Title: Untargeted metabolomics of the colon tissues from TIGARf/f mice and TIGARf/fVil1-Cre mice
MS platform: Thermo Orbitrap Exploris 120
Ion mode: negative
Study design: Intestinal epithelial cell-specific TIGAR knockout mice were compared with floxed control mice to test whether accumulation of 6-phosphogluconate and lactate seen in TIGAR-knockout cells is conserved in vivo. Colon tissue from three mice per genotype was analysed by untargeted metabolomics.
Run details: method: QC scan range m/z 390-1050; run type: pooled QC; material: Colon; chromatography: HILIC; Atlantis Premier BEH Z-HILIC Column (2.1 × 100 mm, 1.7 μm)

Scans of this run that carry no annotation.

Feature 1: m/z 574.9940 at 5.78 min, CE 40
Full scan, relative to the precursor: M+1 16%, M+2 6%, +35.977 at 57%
203.0875 (100); 202.0788 (97); 201.0721 (46); 328.9863 (9); 246.9818 (8); 141.0173 (8); 59.0141 (4); 219.0822 (3); 202.9790 (3)

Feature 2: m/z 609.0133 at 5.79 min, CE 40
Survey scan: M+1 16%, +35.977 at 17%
203.0874 (100); 202.0788 (98); 201.0715 (59); 78.9592 (8); 262.9109 (5); 116.9729 (5); 203.0518 (4); 584.4739 (4); 219.0799 (3); 341.8078 (3); 242.0480 (3); 227.2276 (3)

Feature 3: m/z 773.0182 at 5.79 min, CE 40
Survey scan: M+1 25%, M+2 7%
203.0874 (100); 202.0788 (99); 201.0713 (56); 606.8396 (3); 219.0821 (3); 202.9757 (3); 203.0524 (3); 171.9633 (2)

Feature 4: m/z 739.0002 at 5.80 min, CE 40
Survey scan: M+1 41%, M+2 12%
203.0869 (100); 202.0788 (87); 201.0713 (67); 246.9822 (7); 141.0172 (6); 410.9909 (5); 219.0825 (4); 326.7496 (3); 201.0356 (3); 693.4818 (3); 59.0140 (3); 319.7661 (3)

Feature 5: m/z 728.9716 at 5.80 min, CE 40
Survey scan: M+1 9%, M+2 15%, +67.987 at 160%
203.0871 (100); 202.0788 (83); 201.0717 (43); 201.0495 (3); 336.1206 (3); 112.0723 (3); 373.7895 (3); 202.9786 (3); 505.2271 (3); 251.1071 (3); 221.1341 (3)

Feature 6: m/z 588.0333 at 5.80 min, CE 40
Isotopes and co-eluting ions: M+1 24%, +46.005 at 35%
203.0874 (100); 202.0788 (91); 201.0717 (62); 203.0530 (3); 130.0534 (3); 564.7540 (3); 247.2436 (3)

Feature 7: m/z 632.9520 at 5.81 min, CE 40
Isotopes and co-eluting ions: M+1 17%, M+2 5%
203.0874 (100); 202.0788 (95); 201.0719 (47); 59.0140 (16); 141.0173 (11); 386.9435 (7); 304.9388 (6); 468.9447 (4); 202.9797 (4); 219.0814 (3); 272.8782 (3); 463.2376 (2)

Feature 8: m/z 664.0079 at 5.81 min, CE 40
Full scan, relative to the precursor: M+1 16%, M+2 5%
202.0788 (100); 203.0874 (93); 201.0716 (50); 112.0519 (4); 202.9801 (3); 346.9906 (3); 61.9056 (3); 202.0578 (2)

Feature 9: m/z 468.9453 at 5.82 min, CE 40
203.0874 (100); 202.0788 (93); 201.0716 (51); 59.0139 (27); 141.0169 (18); 138.9564 (3); 61.9033 (3)

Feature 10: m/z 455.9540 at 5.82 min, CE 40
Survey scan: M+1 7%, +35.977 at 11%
203.0875 (100); 202.0788 (96); 201.0715 (54); 131.8240 (3)

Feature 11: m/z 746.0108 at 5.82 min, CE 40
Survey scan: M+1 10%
203.0871 (100); 202.0788 (86); 201.0714 (54); 638.3141 (3); 202.9787 (3); 183.9615 (3)

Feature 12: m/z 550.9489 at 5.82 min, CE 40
203.0874 (100); 202.0788 (95); 201.0716 (55); 59.0138 (20); 141.0168 (13); 386.9439 (6); 304.9423 (4); 101.0080 (3); 322.9539 (3); 61.9886 (3); 398.2179 (3)

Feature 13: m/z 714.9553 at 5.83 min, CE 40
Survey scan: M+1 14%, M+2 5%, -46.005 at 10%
203.0870 (100); 202.0788 (97); 201.0712 (69); 59.0141 (7); 141.0170 (4); 343.9635 (3); 164.0573 (3); 386.9420 (3); 361.9087 (3)

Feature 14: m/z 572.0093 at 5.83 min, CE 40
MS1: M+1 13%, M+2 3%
203.0871 (100); 202.0788 (88); 201.0715 (52); 243.9965 (14); 326.0006 (13); 78.9593 (10); 184.9603 (6); 59.0139 (4); 61.9886 (4); 408.0045 (4); 557.9098 (3); 377.3232 (3); 71.9600 (3); 141.9604 (3); 62.9397 (3); 319.3972 (3)

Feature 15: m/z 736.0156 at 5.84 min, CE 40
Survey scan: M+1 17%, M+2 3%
203.0871 (100); 202.0788 (96); 201.0713 (54); 326.0019 (8); 243.9974 (7); 78.9592 (6); 408.0016 (5); 423.9390 (3); 404.4163 (2)

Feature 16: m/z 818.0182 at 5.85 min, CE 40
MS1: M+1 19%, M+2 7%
203.0872 (100); 202.0788 (80); 201.0713 (57); 243.9977 (7); 61.9884 (5); 203.0528 (3); 181.0077 (3); 285.7335 (3)

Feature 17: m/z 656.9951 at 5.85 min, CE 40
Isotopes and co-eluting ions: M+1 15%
203.0871 (100); 202.0788 (81); 201.0714 (48); 246.9811 (17); 328.9824 (14); 59.0140 (11); 141.0177 (10); 410.9861 (8); 61.9884 (5); 321.9715 (3); 202.9782 (3); 210.2601 (3); 133.8600 (3); 110.0707 (2)

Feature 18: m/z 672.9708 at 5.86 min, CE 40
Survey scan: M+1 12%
203.0871 (100); 202.0788 (92); 201.0713 (56); 246.9818 (11); 141.0172 (9); 59.0140 (8); 328.9844 (7); 202.0557 (5); 410.9860 (5); 202.9789 (4); 62.0589 (3)

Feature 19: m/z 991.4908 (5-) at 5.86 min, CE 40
203.0872 (100); 202.0788 (96); 201.0718 (49); 61.9887 (4); 2738.7134 (4); 1734.1760 (4); 203.0520 (4); 978.5927 (3); 2400.6565 (3); 1570.8124 (3); 880.9098 (3); 2056.7981 (3); 400.5478 (3); 202.9795 (3); 75.8363 (3); 53.9913 (3); 59.0642 (3); 92.1653 (3); 89.5036 (3); 147.0449 (3); 69.7849 (3); 152.8733 (3)

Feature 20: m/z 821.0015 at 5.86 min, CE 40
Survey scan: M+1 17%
203.0876 (100); 202.0788 (97); 201.0718 (54); 246.9814 (9); 141.0178 (6); 328.9846 (5); 493.0016 (4); 202.9792 (3); 61.9883 (3); 341.9054 (3); 107.0386 (3); 269.2666 (3)

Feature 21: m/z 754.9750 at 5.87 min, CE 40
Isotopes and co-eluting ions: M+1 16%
203.0867 (100); 202.0788 (94); 201.0712 (59); 246.9815 (9); 59.0142 (7); 141.0175 (7); 328.9868 (6); 410.9900 (4); 203.0511 (4); 606.9254 (3); 313.8493 (3); 279.3484 (3); 172.8743 (2)

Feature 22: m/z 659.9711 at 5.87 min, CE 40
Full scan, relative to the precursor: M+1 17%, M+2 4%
203.0873 (100); 202.0788 (89); 201.0715 (54); 61.9885 (12); 331.9607 (8); 249.9562 (3); 143.9912 (3)

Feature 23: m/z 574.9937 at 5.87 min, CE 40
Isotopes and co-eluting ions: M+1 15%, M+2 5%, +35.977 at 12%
203.0876 (100); 202.0788 (83); 201.0717 (62); 141.0172 (17); 246.9809 (15); 328.9856 (15); 59.0141 (12); 61.9886 (5); 202.1025 (4); 123.9513 (3); 66.0438 (2)

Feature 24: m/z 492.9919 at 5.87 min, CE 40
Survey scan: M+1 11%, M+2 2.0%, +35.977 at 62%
203.0875 (100); 202.0788 (87); 201.0717 (51); 59.0141 (11); 246.9816 (10); 141.0171 (9); 328.9842 (9); 201.0932 (5); 61.9885 (4); 99.9462 (3); 299.9406 (3); 202.9790 (2)

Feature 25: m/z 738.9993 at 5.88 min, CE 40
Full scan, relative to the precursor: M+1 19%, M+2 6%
202.0788 (100); 203.0871 (99); 201.0716 (56); 246.9821 (20); 141.0168 (13); 328.9851 (11); 410.9892 (11); 59.0141 (10); 92.9677 (3); 202.9766 (3); 203.0520 (3); 462.7260 (3); 137.9828 (3)

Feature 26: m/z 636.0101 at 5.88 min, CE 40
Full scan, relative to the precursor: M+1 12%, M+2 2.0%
203.0870 (100); 202.0788 (88); 201.0716 (55); 61.9885 (14); 143.9919 (12); 264.8040 (4); 415.3026 (3); 581.6087 (3); 148.9012 (3); 83.0483 (3); 294.7676 (3)

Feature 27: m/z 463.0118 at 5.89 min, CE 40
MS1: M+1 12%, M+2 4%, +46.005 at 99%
203.0875 (100); 202.0788 (91); 201.0714 (48); 217.0029 (20); 59.0140 (12); 219.0835 (5); 174.9929 (4); 202.9786 (3); 57.0579 (2)

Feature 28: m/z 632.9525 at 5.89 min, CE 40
203.0871 (100); 202.0788 (89); 201.0715 (51); 59.0138 (27); 141.0166 (18); 304.9404 (11); 386.9442 (7); 305.0244 (5); 468.9464 (5); 116.9725 (5); 222.9367 (4); 202.9767 (4); 322.9534 (3); 139.8614 (3)

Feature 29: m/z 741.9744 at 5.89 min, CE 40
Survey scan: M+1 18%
203.0871 (100); 202.0788 (87); 201.0715 (45); 61.9885 (10); 143.9916 (6); 331.9605 (4); 249.9566 (3); 202.9785 (3); 219.0844 (3); 54.9111 (3)

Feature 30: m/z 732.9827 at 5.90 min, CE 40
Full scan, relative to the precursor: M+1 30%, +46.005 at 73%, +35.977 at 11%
203.0873 (100); 202.0788 (89); 201.0718 (49); 240.9645 (7); 404.9708 (6); 132.9822 (5); 61.9880 (3); 486.9744 (3); 679.2781 (3); 202.9786 (3); 73.9236 (3); 50.9864 (3); 219.0812 (3)

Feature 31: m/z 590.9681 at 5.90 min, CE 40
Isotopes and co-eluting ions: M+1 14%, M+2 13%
202.0788 (100); 203.0872 (95); 201.0712 (46); 141.0168 (11); 59.0140 (9); 328.9839 (6); 246.9831 (6); 223.8376 (3)

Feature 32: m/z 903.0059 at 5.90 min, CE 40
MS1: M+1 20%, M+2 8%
203.0873 (100); 202.0788 (87); 201.0717 (52); 246.9806 (6); 219.0818 (5); 61.9886 (5); 141.0170 (4); 210.7588 (3); 114.9764 (3); 253.9383 (3); 410.9798 (3); 769.7366 (2); 472.8167 (2)

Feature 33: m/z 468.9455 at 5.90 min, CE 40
203.0873 (100); 202.0788 (83); 201.0715 (50); 59.0140 (36); 141.0171 (30); 219.0819 (4); 222.9366 (4); 363.8304 (3); 83.0018 (2); 184.8947 (2)

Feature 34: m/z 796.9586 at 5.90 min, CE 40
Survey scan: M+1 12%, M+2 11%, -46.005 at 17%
203.0874 (100); 202.0788 (95); 201.0714 (60); 61.9889 (3); 254.2206 (3); 203.9118 (3); 346.0948 (3); 386.9395 (3); 147.0583 (3); 72.0509 (3)

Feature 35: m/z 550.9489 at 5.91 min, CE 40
203.0871 (100); 202.0788 (90); 201.0713 (49); 59.0138 (24); 141.0169 (24); 386.9418 (6); 223.0204 (5); 219.0813 (3); 116.9736 (3); 203.0520 (3); 305.0208 (3); 438.0066 (3); 455.3328 (3); 56.0511 (2)

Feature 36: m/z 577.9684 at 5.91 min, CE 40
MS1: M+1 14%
203.0870 (100); 202.0788 (82); 201.0713 (62); 61.9883 (14); 331.9593 (7); 202.9780 (4); 219.0805 (3); 122.0608 (3); 249.9547 (3)

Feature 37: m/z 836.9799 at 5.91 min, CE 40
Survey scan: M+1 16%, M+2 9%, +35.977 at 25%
203.0871 (100); 202.0788 (98); 201.0715 (55); 246.9831 (6); 61.9884 (5); 141.0171 (5); 560.8762 (3); 59.0139 (3); 92.0104 (3); 234.0115 (3); 486.0960 (3); 730.8441 (3); 361.9101 (3)

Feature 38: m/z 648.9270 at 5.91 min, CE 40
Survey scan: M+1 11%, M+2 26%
202.0788 (100); 203.0871 (100); 201.0715 (60); 59.0141 (6); 141.0167 (4); 304.9407 (4); 386.9378 (4); 115.8383 (3); 259.7398 (3)

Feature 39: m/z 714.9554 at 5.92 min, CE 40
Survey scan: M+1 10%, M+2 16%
203.0871 (100); 202.0788 (86); 201.0713 (51); 59.0140 (7); 141.0172 (5); 386.9427 (5); 304.9414 (5); 468.9465 (4); 116.9732 (3); 222.9353 (3); 62.9277 (3); 338.3390 (2); 88.9516 (2); 55.0427 (2)

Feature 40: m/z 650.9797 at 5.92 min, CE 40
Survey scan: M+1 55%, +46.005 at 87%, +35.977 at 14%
203.0873 (100); 202.0788 (89); 201.0716 (58); 132.9816 (6); 240.9667 (6); 219.0821 (4); 213.8296 (3); 623.7261 (3)

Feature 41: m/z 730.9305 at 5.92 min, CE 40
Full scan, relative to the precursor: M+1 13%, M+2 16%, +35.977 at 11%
203.0871 (100); 202.0788 (95); 201.0717 (62); 304.9410 (5); 202.9786 (4); 386.9398 (3); 203.0498 (3); 59.0142 (3); 141.0168 (3); 201.0353 (3); 355.1353 (3); 84.9296 (3)

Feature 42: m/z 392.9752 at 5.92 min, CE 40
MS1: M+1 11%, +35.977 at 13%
203.0872 (100); 202.0788 (94); 201.0714 (72); 61.9885 (8); 146.9658 (6); 231.7594 (3)

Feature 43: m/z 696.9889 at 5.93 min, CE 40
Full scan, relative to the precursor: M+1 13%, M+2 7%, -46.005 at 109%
202.0788 (100); 203.0876 (98); 201.0719 (56); 246.9820 (6); 59.0141 (5); 203.0516 (4); 50.9415 (3); 202.9787 (3); 429.1015 (3); 170.0896 (3); 514.8538 (3); 675.5992 (3); 173.9414 (2)

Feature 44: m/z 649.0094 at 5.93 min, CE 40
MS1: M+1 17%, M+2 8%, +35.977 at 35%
203.0871 (100); 202.0788 (82); 201.0714 (50); 59.0139 (7); 141.0174 (6); 203.0512 (3); 222.9374 (3); 548.1586 (3); 202.9759 (3); 478.4705 (2); 163.9077 (2); 246.9815 (2)

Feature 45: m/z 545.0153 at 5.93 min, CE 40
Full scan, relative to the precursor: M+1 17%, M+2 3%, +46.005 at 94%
202.0788 (100); 203.0869 (99); 201.0717 (52); 217.0038 (7); 59.0139 (5); 534.2206 (4); 200.9532 (3); 449.7309 (3)

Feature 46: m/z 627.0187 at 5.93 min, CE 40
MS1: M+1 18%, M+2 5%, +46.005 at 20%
203.0872 (100); 202.0788 (85); 201.0715 (51); 217.0043 (8); 59.0140 (4); 299.0081 (3); 219.0815 (3); 59.9087 (3); 305.7843 (3); 253.8186 (3); 164.8126 (2); 391.9040 (2)

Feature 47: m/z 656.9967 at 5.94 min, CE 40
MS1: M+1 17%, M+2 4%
203.0872 (100); 202.0788 (96); 201.0714 (53); 246.9816 (35); 141.0173 (29); 328.9855 (26); 59.0140 (24); 410.9877 (17); 203.0510 (4); 521.3163 (3); 212.0965 (3); 50.9297 (3)

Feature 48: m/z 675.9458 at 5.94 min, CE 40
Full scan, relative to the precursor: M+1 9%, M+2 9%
203.0869 (100); 202.0788 (96); 201.0715 (55); 61.9884 (16); 249.9586 (6); 202.1026 (5); 331.9575 (4); 164.0418 (3); 629.5029 (3); 397.9709 (3); 172.0204 (3); 118.1413 (3)

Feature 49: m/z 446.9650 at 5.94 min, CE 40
203.0873 (100); 202.0788 (99); 201.0711 (58); 282.9569 (11); 200.9551 (9); 78.9592 (9); 59.0140 (6); 121.9438 (4); 173.1476 (3); 152.1175 (3)

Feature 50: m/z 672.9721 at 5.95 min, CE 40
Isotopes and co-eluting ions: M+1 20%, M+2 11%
203.0872 (100); 202.0788 (95); 201.0716 (48); 246.9818 (14); 141.0176 (13); 59.0140 (11); 328.9862 (7); 410.9861 (4); 54.9642 (3); 219.0801 (3)

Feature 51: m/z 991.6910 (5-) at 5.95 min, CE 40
203.0877 (100); 202.0788 (92); 201.0721 (53); 987.8857 (7); 2869.0103 (5); 188.0126 (4); 203.0522 (4); 69.1931 (3); 51.9988 (3); 74.6586 (3); 212.8289 (3); 55.7351 (3); 204.1844 (3); 66.0249 (3); 105.3146 (3); 367.1823 (3); 51.2405 (3)
